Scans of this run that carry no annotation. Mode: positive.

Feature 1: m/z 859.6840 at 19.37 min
<mz>87.965 176.066 231.025 244.847 294.683 315.163 385.179 417.346 441.294 442.300 443.301 447.411 452.447 517.497 645.420 855.762 856.193 857.789</mz>
<int>8 8 9 8 9 8 8 11 100 22 15 9 8 8 10 8 8 9</int>

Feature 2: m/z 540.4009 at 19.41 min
<mz>122.095 217.090 282.315 283.279 302.923 304.918 389.252 410.277 441.296 442.299 449.033 450.388 472.706 507.346 537.534 537.870 538.385 538.536</mz>
<int>35 25 21 27 36 23 21 20 100 40 25 20 20 21 41 37 39 42</int>

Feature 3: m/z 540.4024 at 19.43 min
<mz>124.088 173.076 257.246 259.116 278.718 281.295 282.278 311.683 315.150 369.266 371.156 441.294 442.291 466.241 487.783 537.530 537.711 538.543</mz>
<int>20 22 27 21 22 22 27 21 35 26 67 100 29 21 21 67 22 44</int>

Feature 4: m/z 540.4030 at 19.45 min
<mz>115.114 217.108 228.861 264.922 282.277 300.306 322.235 419.299 441.295 442.304 476.347 482.321 492.559 520.589 537.532 537.873 538.537 540.403</mz>
<int>31 31 74 34 62 37 35 34 85 100 45 35 41 33 76 38 40 59</int>

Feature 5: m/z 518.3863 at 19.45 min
<mz>156.973 173.078 176.142 205.188 218.100 223.066 276.149 313.333 337.162 366.799 404.280 473.130 477.307 507.463 515.360 515.861 516.365 516.430</mz>
<int>26 29 26 25 33 28 30 28 26 26 30 33 29 26 100 55 46 35</int>

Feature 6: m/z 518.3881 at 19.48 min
<mz>127.145 129.990 196.086 197.001 248.985 254.136 282.047 299.968 361.372 380.261 429.723 449.923 459.323 500.435 510.431 515.352 516.353 516.465</mz>
<int>65 54 73 53 52 55 56 54 54 56 62 52 54 58 58 100 66 52</int>

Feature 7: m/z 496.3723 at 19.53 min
<mz>129.145 135.088 153.081 160.799 242.291 252.101 312.865 323.888 366.941 415.135 421.238 455.312 456.312 457.295 485.842 493.290 493.847 494.399</mz>
<int>44 50 46 40 42 42 41 53 45 44 48 100 67 40 41 41 43 41</int>

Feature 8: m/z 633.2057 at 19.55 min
<mz>129.990 165.924 173.074 215.150 268.982 275.200 362.970 374.087 385.084 441.300 480.390 557.399 565.300 628.931 629.535 630.376 630.909 631.436</mz>
<int>16 16 27 15 19 18 16 15 15 22 15 17 15 15 24 22 17 100</int>

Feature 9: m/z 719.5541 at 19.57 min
<mz>147.116 159.119 170.948 197.132 243.205 284.932 301.141 311.310 391.901 402.037 429.338 441.288 497.258 518.324 627.490 664.451 716.557 717.542</mz>
<int>86 86 67 69 69 69 81 71 76 76 63 100 77 77 63 89 73 64</int>

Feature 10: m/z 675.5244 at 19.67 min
<mz>129.986 173.081 217.102 237.210 238.023 278.985 315.221 341.209 349.174 402.378 431.086 485.273 536.425 536.974 539.435 657.659 673.426 673.539</mz>
<int>41 49 39 54 48 40 38 43 44 38 38 45 52 40 40 43 100 40</int>

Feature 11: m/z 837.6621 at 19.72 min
<mz>146.115 158.968 163.005 173.078 174.086 175.125 226.945 371.174 462.435 530.524 579.083 657.885 698.778 699.473 722.905 780.701 790.362 833.735</mz>
<int>26 21 20 100 26 19 20 25 20 21 21 19 27 32 20 22 20 28</int>

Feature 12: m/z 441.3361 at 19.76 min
<mz>112.119 119.087 166.083 173.094 197.974 230.244 281.195 371.163 372.170 375.228 377.197 382.347 408.789 421.356 422.368 438.767 439.364 439.395</mz>
<int>56 48 58 47 50 55 55 100 86 65 44 46 61 44 56 53 59 57</int>

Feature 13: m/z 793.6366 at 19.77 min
<mz>130.153 136.113 158.962 173.080 197.968 220.998 364.188 368.944 371.160 443.901 547.273 594.642 707.355 709.484 789.511 790.513 791.497 791.732</mz>
<int>30 68 30 28 26 29 34 30 27 28 42 34 27 27 100 78 28 78</int>

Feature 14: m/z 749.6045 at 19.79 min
<mz>107.089 191.033 197.963 226.950 311.838 340.272 348.899 351.991 430.900 487.172 508.939 527.103 586.008 593.475 613.422 685.633 725.795 747.651</mz>
<int>62 53 56 56 48 59 62 49 56 59 49 57 51 49 51 52 52 100</int>

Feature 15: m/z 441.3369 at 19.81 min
<mz>173.085 217.102 217.833 230.146 236.989 260.002 292.893 304.915 306.882 359.352 371.165 372.171 373.805 399.979 421.367 438.177 439.242 439.365</mz>
<int>18 17 27 20 19 24 19 18 18 18 100 34 26 20 18 21 28 47</int>

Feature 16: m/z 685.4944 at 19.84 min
<mz>121.086 195.096 203.127 216.148 221.142 226.945 268.090 309.993 357.382 362.929 401.015 429.102 449.870 574.851 604.980 642.604 679.874 683.469</mz>
<int>52 46 51 54 52 100 51 51 48 54 51 56 52 50 56 50 52 53</int>

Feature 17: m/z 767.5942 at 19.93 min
<mz>158.965 199.014 226.950 299.258 339.152 362.931 430.912 435.270 481.321 497.268 498.906 525.303 566.896 591.495 634.877 702.860 765.010 765.502</mz>
<int>23 15 100 15 15 24 45 16 18 37 31 40 26 22 17 15 15 33</int>

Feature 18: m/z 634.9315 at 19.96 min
<mz>152.896 158.962 219.133 226.950 227.956 282.068 298.977 340.331 356.362 362.926 428.009 430.913 439.161 502.947 568.223 627.661 631.441 633.413</mz>
<int>10 21 13 100 9 9 9 9 9 48 9 30 9 9 10 10 10 15</int>

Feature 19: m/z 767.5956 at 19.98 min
<mz>158.964 159.990 208.121 226.953 227.968 294.932 362.923 402.941 430.912 497.275 498.277 498.900 525.313 527.309 543.333 566.874 634.880 765.490</mz>
<int>29 15 16 100 17 18 39 14 42 16 16 38 28 24 14 15 29 15</int>

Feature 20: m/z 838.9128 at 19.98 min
<mz>158.963 173.076 182.232 193.110 207.232 216.926 226.953 294.942 362.921 363.923 385.203 430.917 566.885 567.402 568.906 634.870 702.860 770.836</mz>
<int>24 14 11 10 10 11 100 12 23 11 9 30 21 9 12 14 14 16</int>

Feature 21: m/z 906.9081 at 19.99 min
<mz>143.189 158.960 226.951 227.952 242.917 294.941 320.130 352.914 362.927 430.910 498.912 566.883 634.869 634.895 702.865 719.823 770.832 838.809</mz>
<int>8 9 100 7 7 10 7 7 35 24 9 7 9 15 19 7 9 15</int>

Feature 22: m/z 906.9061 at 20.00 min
<mz>108.072 158.964 207.028 226.948 294.939 362.925 427.206 430.909 493.403 498.902 499.923 566.884 583.889 634.875 702.863 770.860 771.846 838.841</mz>
<int>13 37 9 100 37 35 10 22 10 14 12 14 9 26 18 20 19 10</int>

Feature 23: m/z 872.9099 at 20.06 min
<mz>158.962 226.949 265.956 362.926 363.930 394.756 430.907 432.925 441.293 442.292 455.309 498.901 537.414 566.883 634.854 702.860 737.153 770.845</mz>
<int>18 100 26 38 9 12 16 13 19 13 19 14 10 18 10 16 12 16</int>

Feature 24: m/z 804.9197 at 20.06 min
<mz>158.960 226.950 265.961 294.939 362.925 363.934 364.967 377.355 430.907 469.922 500.928 543.944 566.886 567.888 634.877 683.439 703.855 770.848</mz>
<int>15 100 9 21 20 8 9 8 29 9 8 11 18 10 12 10 8 10</int>

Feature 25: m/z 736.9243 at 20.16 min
<mz>85.033 90.981 158.964 211.784 226.950 227.957 294.943 362.928 363.929 430.914 431.924 439.149 440.166 498.897 566.890 634.875 702.866 703.887</mz>
<int>5 5 17 4 100 5 9 43 5 32 6 6 5 12 12 9 7 5</int>

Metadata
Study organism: Microbial and fungal isolates from lichen
Mass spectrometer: maXis
Study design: Microbial isolates (bacteria, fungi, cyanobacteria) were cultured from a Peltigera hymenina lichen on different agar media and extracted for LC-MS/MS. The data were co-networked with lichen scrape spectra to assign molecules to producer microbes.
Material: agar culture extract
Project: Lichen isolates
